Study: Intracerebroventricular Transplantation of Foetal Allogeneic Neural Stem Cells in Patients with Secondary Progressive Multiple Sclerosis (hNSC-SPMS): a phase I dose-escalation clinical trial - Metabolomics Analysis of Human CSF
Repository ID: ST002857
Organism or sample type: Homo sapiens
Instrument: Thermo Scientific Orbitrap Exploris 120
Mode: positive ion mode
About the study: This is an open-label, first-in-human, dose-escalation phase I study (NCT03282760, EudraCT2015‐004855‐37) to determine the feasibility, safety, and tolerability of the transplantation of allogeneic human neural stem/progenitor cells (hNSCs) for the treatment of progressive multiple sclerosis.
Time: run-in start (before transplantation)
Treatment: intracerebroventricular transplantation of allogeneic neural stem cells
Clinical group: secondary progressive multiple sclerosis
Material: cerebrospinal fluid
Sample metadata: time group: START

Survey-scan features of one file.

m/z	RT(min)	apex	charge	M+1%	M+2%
441.1886	1.63	4.7e4	-	-	-
173.0807	1.64	5.1e4	-	-	-
110.5218	1.68	6.2e4	-	-	-
99.0138	1.70	1.6e5	-	-	-
215.0162	1.70	7.0e4	-	-	-
101.0599	1.70	5.3e4	-	-	-
204.9668	1.70	1.3e5	-	-	-
194.1176	1.71	1.5e5	-	-	-
275.8888	1.71	1.1e5	-	-	-
110.5218	1.71	6.6e4	-	-	-
184.9609	1.72	6.5e4	-	-	-
240.1806	1.72	2.1e5	1	12	-
99.0138	1.72	2.0e5	-	-	-
247.1665	1.73	1.3e5	-	-	-
252.0727	1.73	1.1e5	-	-	-
90.0085	1.73	1.1e5	-	-	-
220.1179	1.74	1.0e5	-	-	-
233.0995	1.74	8.1e4	-	-	-
173.0784	1.74	8.0e4	-	-	-
149.9560	1.74	2.1e5	-	-	-
156.0421	1.74	5.0e4	-	-	-
187.9596	1.74	4.7e4	-	-	-
271.2268	1.75	3.8e5	-	-	-
303.8838	1.75	1.6e5	-	-	-
182.0811	1.75	1.2e5	-	-	-
110.5219	1.75	1.1e5	-	-	-
112.5195	1.75	4.7e4	-	-	-
232.1543	1.75	6.8e5	1	13	-
219.1069	1.75	3.1e5	-	-	-
166.0862	1.75	1.5e5	-	-	-
173.1285	1.75	5.0e5	-	-	-
277.1258	1.75	2.9e5	-	-	-
232.0274	1.75	1.5e5	-	-	-
247.1152	1.76	1.7e5	-	-	-
195.1104	1.76	7.5e4	-	-	-
247.1288	1.76	2.3e5	-	-	-
136.1121	1.76	1.2e5	-	-	-
174.1125	1.76	7.4e4	-	-	-
189.9798	1.76	4.7e4	-	-	-
199.9879	1.77	3.5e5	-	-	-
110.5218	1.77	1.3e5	-	-	-
146.1176	1.77	9.5e4	-	-	-
144.1020	1.77	7.5e4	-	-	-
259.0138	1.77	6.7e4	-	-	-
258.2177	1.77	6.5e4	-	-	-
275.1101	1.77	2.4e5	-	-	-
166.0839	1.77	1.2e5	-	-	-
176.0740	1.77	1.1e5	-	-	-
321.1520	1.77	1.1e5	-	-	-
133.0860	1.77	9.7e4	-	-	-
142.0863	1.77	5.0e4	-	-	-
159.0917	1.78	4.7e5	-	-	-
146.0601	1.78	3.3e5	-	-	-
187.0941	1.78	2.8e5	-	-	-
227.0790	1.78	2.2e5	-	-	-
206.0943	1.78	2.0e5	-	-	-
880.4355	1.78	1.6e5	-	-	-
170.0600	1.78	1.5e5	-	-	-
201.0734	1.78	1.3e5	-	-	-
144.0808	1.78	8.8e4	-	-	-
165.1121	1.78	7.5e4	-	-	-
76.0393	1.78	7.1e4	-	-	-
229.1045	1.78	6.7e4	-	-	-
173.0806	1.78	6.4e4	-	-	-
171.1128	1.78	5.7e4	-	-	-
169.0972	1.78	5.5e4	-	-	-
151.0754	1.78	4.7e4	-	-	-
127.0755	1.78	4.7e4	-	-	-
328.2330	1.78	5.9e5	-	-	-
140.0683	1.78	4.5e5	-	-	-
182.0691	1.78	3.7e5	-	-	-
83.0605	1.78	8.7e4	-	-	-
172.1332	1.78	8.5e4	-	-	-
506.9625	1.78	8.3e4	-	-	-
174.0292	1.78	8.0e4	-	-	-
508.9604	1.78	7.9e4	-	-	-
117.9597	1.78	6.4e4	-	-	-
227.9828	1.78	5.9e4	-	-	-
365.1935	1.78	5.9e4	-	-	-
213.1232	1.78	5.5e4	-	-	-
227.1253	1.78	5.2e4	-	-	-
116.9621	1.78	4.8e4	-	-	-
195.1128	1.79	5.7e5	-	-	-
203.0539	1.79	2.5e5	-	-	-
244.1543	1.79	2.1e5	-	-	-
115.9643	1.79	1.5e5	-	-	-
115.0755	1.79	1.1e5	-	-	-
87.0918	1.79	9.2e4	-	-	-
210.1101	1.79	7.8e4	-	-	-
187.0965	1.79	6.7e4	-	-	-
113.0599	1.79	6.1e4	-	-	-
158.0964	1.79	4.2e5	-	-	-
295.1288	1.79	3.6e5	-	-	-
110.0602	1.79	2.1e5	-	-	-
222.1120	1.79	6.6e4	-	-	-
174.0526	1.79	6.3e4	-	-	-
147.0309	1.79	5.8e4	-	-	-
183.0991	1.80	3.6e5	-	-	-
144.5252	1.80	1.9e5	-	-	-
143.1067	1.80	1.4e5	-	-	-
